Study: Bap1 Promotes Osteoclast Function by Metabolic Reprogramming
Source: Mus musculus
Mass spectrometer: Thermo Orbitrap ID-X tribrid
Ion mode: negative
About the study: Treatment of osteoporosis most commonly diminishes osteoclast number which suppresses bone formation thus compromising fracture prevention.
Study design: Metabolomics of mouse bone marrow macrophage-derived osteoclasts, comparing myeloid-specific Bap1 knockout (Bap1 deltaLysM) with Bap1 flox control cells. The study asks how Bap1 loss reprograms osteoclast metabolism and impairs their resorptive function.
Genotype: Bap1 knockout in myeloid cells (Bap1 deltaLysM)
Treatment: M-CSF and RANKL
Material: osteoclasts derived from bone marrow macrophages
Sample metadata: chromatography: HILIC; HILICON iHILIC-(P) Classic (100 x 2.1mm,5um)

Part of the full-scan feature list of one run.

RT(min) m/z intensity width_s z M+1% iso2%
0.66 144.067 2.4e3 38 - - -
0.66 350.860 2.1e3 30 - - -
0.66 358.880 2.0e3 34 - - -
0.66 176.895 1.7e3 21 - - -
0.66 414.876 1.6e3 34 - - -
0.66 168.067 1.3e3 8 - - -
0.69 94.980 3.0e4 8 - - -
0.69 154.947 2.6e4 15 - - -
0.69 195.906 1.8e4 36 1 12 -
0.69 102.056 5.5e3 38 - - -
0.69 114.934 5.2e3 38 - - -
0.69 192.911 5.1e3 36 - - -
0.69 100.926 2.2e3 36 - - -
0.69 229.072 1.9e3 34 - - -
0.72 157.052 1.9e3 11 - - -
0.72 441.873 1.7e3 13 - - -
0.72 94.005 1.3e3 30 - - -
0.75 147.030 4.6e3 38 - - -
0.81 259.112 3.3e4 7 - - -
0.81 325.166 3.2e4 12 - - -
0.84 462.257 3.6e4 7 - - -
0.84 556.267 3.6e4 7 - - -
0.84 794.507 2.4e4 8 - - -
0.84 144.020 1.6e4 12 - - -
0.87 337.311 4.6e4 7 - - -
0.87 277.144 4.1e4 7 - - -
0.87 295.228 3.5e4 12 - - -
0.87 137.036 3.4e4 10 - - -
0.87 116.025 3.3e4 10 - - -
0.87 273.133 2.1e4 10 - - -
0.87 416.760 2.1e4 10 - - -
0.87 351.220 2.0e4 10 - - -
0.87 101.024 1.6e4 78 - - -
0.87 271.192 1.4e4 10 - - -
0.90 197.155 4.6e4 10 - - -
0.90 909.549 4.3e4 7 - - -
0.90 193.123 4.3e4 7 - - -
0.90 313.239 4.0e4 8 - - -
0.90 209.155 3.4e4 12 - - -
0.90 130.087 3.2e4 47 - - -
0.90 243.197 3.1e4 8 - - -
0.90 70.816 2.8e4 7 - - -
0.90 315.254 2.6e4 5 - - -
0.90 229.145 2.6e4 12 - - -
0.90 664.308 2.5e4 7 - - -
0.90 123.020 2.4e4 7 - - -
0.90 483.274 2.2e4 8 - - -
0.90 221.082 1.9e4 7 - - -
0.90 299.186 1.6e4 10 - - -
0.90 114.056 1.3e4 34 - - -
0.92 199.134 4.5e4 8 - - -
0.92 270.026 4.4e4 7 - - -
0.92 215.129 4.0e4 8 - - -
0.92 241.145 3.7e4 10 - - -
0.92 89.024 3.5e4 38 - - -
0.92 213.150 3.3e4 10 - - -
0.92 183.005 3.0e4 8 - - -
0.92 263.129 2.8e4 5 - - -
0.92 299.201 2.6e4 7 - - -
0.92 213.113 2.6e4 13 - - -
0.92 285.207 2.6e4 8 - - -
0.92 117.929 1.6e4 35 - - -
0.92 259.119 1.4e4 33 - - -
0.92 77.014 1.2e4 17 - - -
0.95 145.087 4.6e4 13 - - -
0.95 169.123 4.5e4 7 - - -
0.95 172.991 4.4e4 7 - - -
0.95 141.092 3.4e4 8 - - -
0.95 183.139 3.4e4 10 - - -
0.95 227.129 3.3e4 8 - - -
0.95 215.165 3.0e4 10 - - -
0.95 431.229 2.9e4 7 - - -
0.95 325.202 2.8e4 12 - - -
0.95 210.034 2.6e4 7 - - -
0.95 149.036 2.5e4 7 - - -
0.95 570.282 2.4e4 10 - - -
0.95 201.150 2.3e4 7 - - -
0.95 132.012 2.1e4 5 - - -
0.95 342.134 1.3e4 8 - - -
0.98 333.091 3.3e4 8 - - -
0.98 328.188 2.9e4 7 - - -
0.98 300.157 2.6e4 7 - - -
0.98 314.209 2.1e4 7 - - -
0.98 215.093 1.8e4 23 - - -
0.98 197.118 1.7e4 13 - - -
0.98 315.181 1.5e4 7 - - -
0.98 243.124 1.4e4 18 - - -
0.98 175.097 1.4e4 13 - - -
1.01 137.024 4.6e4 5 - - -
1.01 189.113 4.5e4 8 - - -
1.01 183.103 4.1e4 10 - - -
1.01 746.508 3.4e4 15 - - -
1.01 199.098 3.2e4 10 - - -
1.01 93.035 3.0e4 8 - - -
1.01 790.542 2.8e4 7 - - -
1.01 127.015 2.8e4 10 - - -
1.01 762.511 2.6e4 8 - - -
1.01 311.186 1.6e4 8 - - -
1.01 340.224 1.5e4 7 - - -
1.01 96.960 1.2e4 15 - - -
1.04 131.071 3.9e4 10 - - -
1.04 173.082 3.5e4 10 - - -
1.04 790.530 2.4e4 13 - - -
1.04 286.177 2.3e4 18 - - -
1.04 201.077 1.7e4 8 - - -
1.04 187.061 1.5e4 23 - - -
1.04 203.092 1.4e4 20 - - -
1.04 541.337 1.4e4 8 - - -
1.04 243.135 1.3e4 7 - - -
1.04 585.343 1.2e4 10 - - -
1.06 172.098 4.4e4 7 - - -
1.06 401.240 4.2e4 8 - - -
1.06 329.047 4.1e4 7 - - -
1.06 285.222 3.9e4 8 - - -
1.06 330.203 3.0e4 8 - - -
1.06 655.421 2.7e4 7 - - -
1.06 96.009 2.5e4 17 - - -
1.06 232.029 2.4e4 7 - - -
1.06 607.386 2.4e4 10 - - -
1.06 712.291 2.4e4 8 - - -
1.06 323.107 2.3e4 8 - - -
1.06 223.028 2.2e4 13 - - -
1.06 485.068 2.1e4 7 - - -
1.06 239.060 2.0e4 13 - - -
1.06 113.061 2.0e4 15 - - -
1.06 710.314 2.0e4 8 - - -
1.06 207.030 1.8e4 5 - - -
1.06 196.984 1.7e4 7 - - -
1.06 110.025 1.6e4 23 - - -
1.06 390.240 1.4e4 8 - - -
1.06 161.082 1.3e4 17 - - -
1.06 146.926 1.1e4 8 - - -
1.06 313.078 9.5e3 8 - - -
1.06 231.124 9.0e3 20 - - -
1.06 245.103 8.8e3 13 - - -
1.06 96.985 6.4e3 34 - - -
1.09 219.175 4.6e4 7 - - -
1.09 316.188 4.4e4 8 - - -
1.09 400.307 4.4e4 7 - - -
1.09 169.087 4.3e4 10 - - -
1.09 361.187 4.2e4 5 - - -
1.09 556.303 4.0e4 5 - - -
1.09 159.066 3.7e4 17 - - -
1.09 866.550 3.4e4 8 1 39 -
1.09 818.551 3.1e4 12 1 75 -
1.09 403.306 3.1e4 7 - - -
1.09 212.835 3.0e4 8 - - -
1.09 165.041 2.9e4 8 - - -
1.09 160.044 2.8e4 10 - - -
1.09 211.134 2.8e4 7 - - -
1.09 458.262 2.6e4 8 - - -
1.09 133.066 2.5e4 5 - - -
1.09 169.052 2.3e4 5 - - -
1.09 329.269 2.3e4 7 - - -
1.09 417.251 2.2e4 5 - - -
1.09 336.327 2.1e4 5 - - -
1.09 125.899 2.0e4 10 - - -
1.09 591.393 1.9e4 7 - - -
1.09 395.244 1.9e4 8 - - -
1.09 220.063 1.9e4 7 - - -
1.09 96.970 1.7e4 28 - - -
1.09 526.166 1.6e4 8 - - -
1.09 202.009 1.5e4 8 - - -
1.09 219.103 1.5e4 7 - - -
1.09 217.108 1.5e4 13 - - -
1.09 387.225 1.4e4 10 - - -
1.09 127.076 1.1e4 22 - - -
1.09 427.257 1.1e4 8 - - -
1.09 255.124 6.2e3 18 - - -
1.09 139.076 5.7e3 12 - - -
1.12 185.082 4.4e4 13 - - -
1.12 171.121 3.3e4 7 - - -
1.12 241.120 3.2e4 7 - - -
1.12 193.070 3.2e4 8 - - -
1.12 506.289 2.4e4 7 - - -
1.12 272.162 2.2e4 12 - - -
1.12 226.181 2.1e4 5 - - -
1.12 125.900 2.0e4 10 - - -
1.12 193.087 1.8e4 12 - - -
1.12 840.533 1.7e4 12 1 59 -
1.12 526.258 1.6e4 5 - - -
1.12 894.580 1.6e4 8 - - -
1.12 819.553 1.6e4 10 - - -
1.12 227.093 1.2e4 13 - - -
1.12 102.056 9.4e3 34 - - -
1.12 814.524 9.3e3 7 - - -
1.12 92.022 7.3e3 30 - - -
1.12 231.088 6.4e3 25 - - -
1.15 335.110 4.2e4 7 - - -
1.15 818.558 4.0e4 7 1 59 -
1.15 197.097 2.8e4 7 - - -
1.15 870.588 2.8e4 5 1 64 -
1.15 163.113 2.5e4 7 - - -
1.15 766.521 2.5e4 7 - - -
1.15 357.214 2.4e4 12 - - -
1.15 130.041 2.3e4 12 - - -
1.15 866.558 2.0e4 7 1 64 -
1.15 233.103 1.9e4 8 - - -
1.15 149.009 1.9e4 8 - - -
1.15 790.518 1.7e4 10 - - -
